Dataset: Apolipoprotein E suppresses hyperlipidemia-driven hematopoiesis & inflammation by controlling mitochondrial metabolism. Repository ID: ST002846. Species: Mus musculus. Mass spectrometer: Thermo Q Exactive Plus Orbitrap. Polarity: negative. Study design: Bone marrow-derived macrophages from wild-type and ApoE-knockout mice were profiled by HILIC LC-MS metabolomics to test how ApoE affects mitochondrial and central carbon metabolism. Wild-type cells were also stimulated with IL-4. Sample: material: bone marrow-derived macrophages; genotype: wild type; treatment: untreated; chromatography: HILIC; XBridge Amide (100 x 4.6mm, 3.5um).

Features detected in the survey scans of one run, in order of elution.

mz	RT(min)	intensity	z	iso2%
141.0291	10.56	7.6e5	-	-
103.0037	10.56	3.1e5	-	-
223.1411	10.56	2.6e5	-	-
272.0864	10.56	1.6e5	-	-
281.2489	10.59	1.6e5	-	-
89.0442	10.59	1.4e5	-	-
467.0145	10.61	1.4e6	-	-
549.0169	10.61	1.0e6	1	-
631.0234	10.61	9.7e5	1	-
713.0282	10.61	8.1e5	1	-
73.0297	10.61	7.9e5	-	-
235.0202	10.61	6.1e5	-	-
317.0236	10.61	5.7e5	-	-
755.0397	10.61	4.3e5	-	-
303.9253	10.61	4.3e5	-	-
139.0015	10.61	4.0e5	-	-
213.0385	10.61	3.8e5	-	-
153.0172	10.61	2.7e5	-	-
131.0464	10.61	2.7e5	-	-
877.0359	10.61	2.3e5	-	-
318.0690	10.61	1.6e5	-	-
140.6109	10.61	1.6e5	-	-
305.0801	10.61	1.4e5	-	-
268.0415	10.64	8.2e5	-	-
350.0453	10.64	7.9e5	-	-
236.0654	10.64	7.5e5	-	-
141.0310	10.64	6.4e5	-	-
514.0512	10.64	5.9e5	-	-
141.0401	10.64	5.2e5	-	-
596.0560	10.64	4.4e5	-	-
795.0313	10.64	3.8e5	1	-
222.9283	10.64	3.3e5	-	-
213.0496	10.64	2.1e5	-	-
386.8182	10.64	1.9e5	-	-
239.0776	10.64	1.3e5	-	-
432.0486	10.67	6.3e5	-	-
85.0298	10.67	2.4e5	-	-
387.2976	10.67	2.3e5	-	-
156.0014	10.67	2.0e5	-	-
61.9883	10.67	1.3e5	-	-
